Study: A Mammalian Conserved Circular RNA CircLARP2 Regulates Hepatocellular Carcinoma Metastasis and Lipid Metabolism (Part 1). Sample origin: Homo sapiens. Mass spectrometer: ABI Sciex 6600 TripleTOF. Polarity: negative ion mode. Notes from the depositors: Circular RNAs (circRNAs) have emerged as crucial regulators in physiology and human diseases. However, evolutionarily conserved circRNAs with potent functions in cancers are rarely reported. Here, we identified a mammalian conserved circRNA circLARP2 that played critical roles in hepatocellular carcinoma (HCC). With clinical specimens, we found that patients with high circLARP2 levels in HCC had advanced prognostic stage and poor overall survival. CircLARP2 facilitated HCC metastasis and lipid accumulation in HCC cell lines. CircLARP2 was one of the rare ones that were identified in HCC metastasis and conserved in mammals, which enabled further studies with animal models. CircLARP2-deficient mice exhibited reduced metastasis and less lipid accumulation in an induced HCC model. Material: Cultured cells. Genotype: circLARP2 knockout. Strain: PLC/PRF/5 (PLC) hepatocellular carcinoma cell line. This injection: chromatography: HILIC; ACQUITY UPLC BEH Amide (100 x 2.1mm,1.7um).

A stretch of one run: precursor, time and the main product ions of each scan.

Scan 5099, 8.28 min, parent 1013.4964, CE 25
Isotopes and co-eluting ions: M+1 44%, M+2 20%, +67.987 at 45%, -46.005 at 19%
417.0136 999
399.0020 351
681.2601 219
236.9486 208
371.0084 164
703.2513 142
635.2549 125
657.2400 119
342.9789 86
254.9617 86
279.7083 40
84.9061 39
425.6655 38
607.3001 38
213.1452 37
137.9016 33

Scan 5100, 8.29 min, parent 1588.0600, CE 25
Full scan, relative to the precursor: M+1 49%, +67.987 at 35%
884.5401 999
883.5388 844
241.0119 357
303.2345 303
281.2506 274
858.5320 179
857.5218 130
152.9956 124
580.3061 98
223.0016 96
579.2969 93
304.2393 89
961.2667 76
282.2520 76
78.9579 75
132.2634 74
467.0383 71

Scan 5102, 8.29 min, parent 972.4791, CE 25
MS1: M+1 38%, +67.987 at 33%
174.9558 999
242.9452 109
112.9850 93
589.9441 90
146.9602 87
405.1608 77
443.0253 75
78.9999 68

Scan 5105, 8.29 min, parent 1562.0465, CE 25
884.5529 999
745.4846 901
281.2500 856
1433.7288 804
301.9726 691
1207.2679 679
330.2418 659
137.6539 652
216.1236 591
163.7165 576
116.5497 531

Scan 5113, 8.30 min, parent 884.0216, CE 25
281.2496 999
303.2339 931
241.0124 919
417.2427 415
579.2960 326
152.9954 313
223.0017 224
78.9581 188
297.0393 143
304.2375 141
282.2533 134
597.3081 98
259.0235 81
418.2474 75
580.2957 73
259.2428 70
601.2795 43
439.2299 41

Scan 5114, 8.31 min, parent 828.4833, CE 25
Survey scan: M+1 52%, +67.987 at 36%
327.2333 999
253.2186 979
760.4942 504
283.2448 399
301.9572 136
213.1562 111
358.3755 105
83.9110 97

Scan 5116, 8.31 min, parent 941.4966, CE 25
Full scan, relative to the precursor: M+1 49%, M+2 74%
883.5381 999
281.2492 235
303.2343 167
241.0125 154
417.2455 85
378.9581 66
128.0753 64
118.9480 55

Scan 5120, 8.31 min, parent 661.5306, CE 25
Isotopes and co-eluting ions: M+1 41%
661.5319 999
168.0429 444
78.9581 137
301.9012 20

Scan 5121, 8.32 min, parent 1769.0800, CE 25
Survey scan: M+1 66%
883.5372 999
884.5417 966
281.2498 352
241.0122 343
303.2340 272
417.2422 145
152.9959 122
579.2968 119
78.9583 112
282.2543 87
223.0024 84
304.2379 80
580.2958 45
885.5428 40
418.2478 39
297.0378 34
281.2826 32
217.2153 22

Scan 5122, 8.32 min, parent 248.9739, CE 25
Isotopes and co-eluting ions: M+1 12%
248.9739 999
112.9850 69
217.5135 10
163.1163 6

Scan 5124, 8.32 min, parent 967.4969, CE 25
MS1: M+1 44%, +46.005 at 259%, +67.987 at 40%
417.0142 999
399.0035 422
883.5391 276
236.9498 267
371.0093 191
254.9600 188
635.2525 129
823.8712 122
329.7349 119

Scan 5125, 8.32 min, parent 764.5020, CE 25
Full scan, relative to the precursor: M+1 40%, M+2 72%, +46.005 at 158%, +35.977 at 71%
303.2342 999
253.2180 936
329.2487 179
227.2028 103
478.2961 96
259.2436 81
714.5122 81
168.0429 71
277.2178 54
279.2351 39
224.0698 37
704.5439 33
458.9790 23
281.2501 22
618.7382 20
460.2928 20

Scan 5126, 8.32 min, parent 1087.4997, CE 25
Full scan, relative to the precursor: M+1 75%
883.5371 999
330.9845 314
398.9708 235
303.2349 167
281.2507 162
241.0122 140
161.0451 132
225.7449 132
924.2770 127
100.0778 126
115.0831 113
152.9957 105

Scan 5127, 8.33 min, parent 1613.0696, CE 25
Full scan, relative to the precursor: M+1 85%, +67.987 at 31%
883.5378 999
303.2347 214
281.2495 204
241.0124 197
417.2422 126
152.9959 74
579.2960 70
78.9583 53
223.0015 50
597.3069 41
884.5443 34
297.0401 30
1096.7786 22
636.3116 20

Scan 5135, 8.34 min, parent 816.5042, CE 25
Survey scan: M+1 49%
112.9848 999
419.3533 36
254.9613 36
253.2190 34
340.8405 32
438.2001 32

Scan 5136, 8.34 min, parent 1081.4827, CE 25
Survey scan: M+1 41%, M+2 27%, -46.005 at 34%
417.0098 999
324.9662 708
392.9541 683
399.0031 300
681.2615 258
703.2278 213
425.8620 210
1037.2170 206
416.9588 204
635.2466 201
653.2362 191
122.9859 184
137.0551 180
198.0400 171

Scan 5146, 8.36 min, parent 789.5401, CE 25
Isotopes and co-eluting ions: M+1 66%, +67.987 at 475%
112.9849 999
301.8982 154
661.5347 108
253.2166 102
483.0621 85
207.9421 57

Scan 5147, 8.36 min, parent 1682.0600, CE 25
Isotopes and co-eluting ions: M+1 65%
884.5418 999
883.5431 871
241.0123 350
281.2493 235
303.2318 220
112.9852 137
1390.2242 107
579.2927 103
78.9582 102
163.7365 97
120.5983 96
287.5284 96
127.4581 94
283.4939 94
88.1324 90
137.1210 83

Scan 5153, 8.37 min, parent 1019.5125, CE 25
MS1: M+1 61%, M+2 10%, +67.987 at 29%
883.5382 999
241.0126 259
303.2346 258
281.2503 210
579.3000 90
152.9955 88
417.2432 77
78.9581 51
704.4802 46
949.9232 45
91.8789 41
248.0310 38
198.0005 33

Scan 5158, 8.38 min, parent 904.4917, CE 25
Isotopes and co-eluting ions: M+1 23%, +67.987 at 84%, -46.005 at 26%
174.9557 999
146.9609 315
112.9853 45
89.0898 42
776.2902 41
223.0410 40
517.6098 37
209.2195 36

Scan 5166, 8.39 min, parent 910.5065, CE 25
112.9849 999
241.0125 237
281.2497 175
329.2499 116
282.2532 96
330.2541 88
180.9730 79
417.2432 75
152.9955 66
580.3027 51
418.2451 47
78.9583 45
842.4546 42
579.2977 38
242.0170 35
223.0017 35
297.0412 30
259.0251 25

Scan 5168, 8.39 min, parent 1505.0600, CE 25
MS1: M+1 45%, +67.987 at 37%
253.2181 999
714.5109 443
715.5112 399
254.2213 306
279.2338 290
301.9471 224
227.2003 76
86.1571 69
113.3865 68
116.8184 68
259.2623 67

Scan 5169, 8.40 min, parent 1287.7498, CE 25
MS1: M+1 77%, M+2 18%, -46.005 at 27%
113.0239 999
161.0458 715
1241.7178 646
1054.2308 526
101.0242 516
656.7446 495
504.4975 478
305.8298 471
1147.1075 468

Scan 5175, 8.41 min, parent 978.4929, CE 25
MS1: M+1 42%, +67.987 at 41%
112.9848 999
180.9729 122
301.9470 107
910.5609 85
248.9617 64
764.5874 43
223.9196 42
131.8404 35
147.1381 35

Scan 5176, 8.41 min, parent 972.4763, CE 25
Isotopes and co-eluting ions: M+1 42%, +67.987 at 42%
174.9559 999
146.9608 123
242.9442 110
420.2916 52
482.8102 47
583.7225 40
170.1112 39
175.2023 37
170.0935 35
437.1471 32

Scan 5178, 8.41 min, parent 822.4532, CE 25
281.2500 999
754.4684 680
282.2536 586
330.2541 324
329.2504 282
152.9960 249
255.2343 237
391.2268 131
253.2193 128
241.0124 113
518.2535 110
327.2367 103
102.0740 90
286.2665 88

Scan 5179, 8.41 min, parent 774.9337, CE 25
253.2181 999
279.2339 255
714.5107 227
227.2021 136
254.2216 135
715.5151 134
478.2945 34
280.2362 34
168.0430 26

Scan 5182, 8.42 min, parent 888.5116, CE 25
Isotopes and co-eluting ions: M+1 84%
158.9774 999
130.9830 454
115.9202 279
112.9851 215
170.1020 195
315.7403 194
153.0113 182
384.9162 175

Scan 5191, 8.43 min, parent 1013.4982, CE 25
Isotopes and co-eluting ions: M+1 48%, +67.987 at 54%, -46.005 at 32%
417.0136 999
399.0012 316
503.3000 166
844.7751 148
356.1988 135
90.0737 122
881.5932 120
571.9156 113

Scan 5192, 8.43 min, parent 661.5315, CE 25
661.5400 999
253.2181 718
254.2217 556
168.0429 498
227.2023 443
228.2055 262
78.9583 131
282.2534 39
199.1699 32
419.2003 31
200.1744 23
151.1196 21

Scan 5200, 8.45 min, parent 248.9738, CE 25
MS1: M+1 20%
248.9740 999
112.9849 215
180.9115 15
180.9733 7
80.1067 6
168.9147 6
223.9626 6

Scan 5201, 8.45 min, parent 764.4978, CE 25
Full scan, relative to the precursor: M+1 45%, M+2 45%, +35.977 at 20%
253.2182 999
303.2341 826
714.5142 166
279.2335 127
168.0426 68
478.2952 64
259.2439 59
227.2031 57
301.9035 42
704.5261 41
224.0703 33
345.2425 32
301.2206 31
255.2315 30
281.2518 27
254.2194 26
277.2235 24
242.2220 22

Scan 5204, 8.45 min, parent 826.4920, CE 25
303.2343 999
96.9594 899
304.2370 884
766.5375 767
253.2179 556
96.9685 527
305.2399 477
254.2207 436
780.4902 313
279.2336 252
78.9581 211
281.2507 193
217.8857 187
146.8623 168
125.8622 146
314.7717 146
152.9956 137

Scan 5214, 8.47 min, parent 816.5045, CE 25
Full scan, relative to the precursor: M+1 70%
112.9852 999
254.9602 201
734.5584 161
698.0701 155
301.2184 151
655.9943 141
280.2371 128
225.1838 126
653.0797 125

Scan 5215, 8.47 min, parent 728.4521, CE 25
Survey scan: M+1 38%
253.2176 999
660.4678 389
227.2022 388
706.4020 83
390.4120 78
165.8647 61

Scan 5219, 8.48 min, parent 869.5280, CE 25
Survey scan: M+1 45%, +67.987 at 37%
112.9849 999
180.9728 107
673.5340 105
869.5408 34
419.7570 22

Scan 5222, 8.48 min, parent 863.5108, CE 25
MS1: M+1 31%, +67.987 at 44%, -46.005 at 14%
174.9559 999
146.9607 238
118.9651 31
152.9945 31
726.3102 27
421.1821 23
462.5516 22

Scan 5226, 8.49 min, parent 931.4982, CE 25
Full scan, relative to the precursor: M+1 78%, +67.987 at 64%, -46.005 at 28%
174.9559 999
242.9440 114
146.9606 95
217.8851 41
270.2566 38
439.7318 35
301.8589 30
159.2049 29

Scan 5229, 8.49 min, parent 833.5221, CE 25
833.5221 999
241.0123 317
279.2338 284
281.2496 270
255.2342 217
152.9956 173
253.2175 119
391.2266 106
417.2424 93
553.2791 93
78.9580 80
223.0017 72
282.2531 65
746.4910 62
579.2963 54
297.0399 41
327.2334 38
773.5430 37

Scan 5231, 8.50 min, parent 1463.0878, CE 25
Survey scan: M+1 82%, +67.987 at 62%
673.5322 999
253.2180 95
168.0426 94
714.5069 56
78.9580 37

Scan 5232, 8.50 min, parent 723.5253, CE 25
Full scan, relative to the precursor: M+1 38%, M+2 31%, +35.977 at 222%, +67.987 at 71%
673.5326 999
168.0429 234
227.2023 88
228.2051 66
301.9037 60
78.9581 58
663.5276 35
255.2342 35
338.2396 29
612.2915 27
75.9814 27

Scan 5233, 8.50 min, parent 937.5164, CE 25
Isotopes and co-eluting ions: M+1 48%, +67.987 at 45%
112.9850 999
180.9737 110
248.9621 87
707.7734 37
144.0566 36

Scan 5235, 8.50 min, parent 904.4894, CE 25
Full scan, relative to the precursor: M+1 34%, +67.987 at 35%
174.9557 999
112.9849 502
146.9604 318
301.9033 116
278.1431 77
186.1435 71
715.3947 69
134.1489 64

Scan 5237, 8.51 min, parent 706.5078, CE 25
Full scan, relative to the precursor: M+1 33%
227.2018 999
646.4862 472
199.1703 399
168.0426 245
255.2337 185
78.9583 69
463.7164 56
416.7204 55
170.9420 53
262.8198 52
400.2075 52

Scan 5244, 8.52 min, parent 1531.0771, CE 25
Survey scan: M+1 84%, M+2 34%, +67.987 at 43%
112.9849 999
673.5331 502
253.2183 248
279.2335 104
714.5038 102
77.3645 88
744.4744 86
265.3666 84
306.5636 84
78.4047 81
91.5021 79
338.4752 79
100.2234 74
170.0965 72
267.3235 72
75.2469 69

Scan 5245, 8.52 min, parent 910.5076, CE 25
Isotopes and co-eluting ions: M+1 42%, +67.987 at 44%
112.9849 999
241.0132 205
308.2700 116
307.2652 116
301.9445 107
180.9733 101
842.4578 99
303.2362 91
152.9961 88
443.2581 77
304.2406 68
163.9102 66
387.9942 64
163.0848 54

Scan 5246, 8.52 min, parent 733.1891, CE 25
673.5315 999
168.0429 190
78.9581 51

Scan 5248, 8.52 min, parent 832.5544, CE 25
281.2492 999
152.9955 528
327.2345 451
417.2413 437
745.4857 333
772.5275 237
435.2528 210
78.9580 146
462.3033 123
283.2433 116
102.9560 113
241.0106 110
279.2350 90
463.2296 79
253.2174 76
301.2220 63
323.9245 61
622.5482 61

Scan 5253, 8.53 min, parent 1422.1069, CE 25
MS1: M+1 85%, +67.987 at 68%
673.5319 999
168.0429 90
78.9584 39
733.5502 34
674.5353 29
255.2355 24

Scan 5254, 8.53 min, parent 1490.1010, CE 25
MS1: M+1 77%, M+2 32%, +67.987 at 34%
673.5328 999
112.9850 963
674.5361 567
279.2344 108
168.0433 98
301.9481 78
741.5306 66
253.2176 58
78.9582 57
673.6605 52
433.2057 43
1161.2506 42
88.9475 37
389.2166 37
740.5204 37
332.9487 35
274.8925 34
92.0388 34

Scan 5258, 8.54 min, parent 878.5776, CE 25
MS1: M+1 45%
281.2491 999
267.9701 645
171.1023 306
174.9561 248
301.9034 221
345.2451 201
818.5756 180
327.2368 147
282.0011 140
783.7329 140
333.3640 132
490.3381 122
392.2427 113
276.6911 113
218.2779 110
117.9198 108
199.1327 107
276.9342 101

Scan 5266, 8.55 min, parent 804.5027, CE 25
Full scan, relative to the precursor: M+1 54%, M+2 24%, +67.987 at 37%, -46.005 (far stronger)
112.9848 999
281.2490 245
744.5602 103
410.3602 64
542.4053 56
253.2184 54
103.1420 54
159.9297 48

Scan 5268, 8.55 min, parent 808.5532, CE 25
281.2496 999
152.9956 633
417.2431 540
721.4852 535
303.2337 320
255.2338 311
435.2531 278
78.9582 262
327.2343 147
391.2273 135
748.5297 114
329.2513 102
439.2248 101
465.2439 55
409.2377 51
96.9689 50
283.2451 41
438.3036 40

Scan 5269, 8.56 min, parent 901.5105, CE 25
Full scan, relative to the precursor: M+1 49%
833.5226 999
305.2507 405
306.2543 252
279.2346 243
841.5647 238
241.0119 192
112.9845 177
255.2341 130
391.2260 123
100.1247 110
200.9066 102

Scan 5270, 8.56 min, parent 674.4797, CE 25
168.0429 999
78.9582 357
169.0466 120
122.9848 53

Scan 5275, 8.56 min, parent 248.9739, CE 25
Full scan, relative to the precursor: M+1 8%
248.9740 999
112.9849 103
180.9135 9
126.9032 6
158.1447 5

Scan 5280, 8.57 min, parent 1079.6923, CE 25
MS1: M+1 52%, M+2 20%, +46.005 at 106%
1079.6891 999
876.6083 427
101.0237 411
262.0935 377
161.0455 317
534.4899 293
179.0550 292
113.0233 245
89.0236 208
552.5031 205
202.0721 201
119.0341 158
143.0347 158
100.0398 142
271.2303 140
112.0398 133
696.5375 132
364.3445 127

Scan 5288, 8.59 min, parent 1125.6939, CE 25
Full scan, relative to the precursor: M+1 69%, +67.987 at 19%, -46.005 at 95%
1079.6921 999
119.0346 375
161.0454 370
876.6014 358
101.0241 339
179.0558 296
575.5400 296
191.7966 286

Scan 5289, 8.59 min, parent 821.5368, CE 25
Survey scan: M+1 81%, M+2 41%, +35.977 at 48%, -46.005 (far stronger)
281.2494 999
821.5297 969
283.2669 460
329.2516 416
152.9957 277
327.2338 229
269.2502 115
285.2617 105
473.9380 101
241.2179 85
758.9146 72
227.7429 68
257.9979 65

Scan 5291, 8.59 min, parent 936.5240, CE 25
112.9850 999
180.9729 157
301.9450 90
113.1895 60
107.3562 59
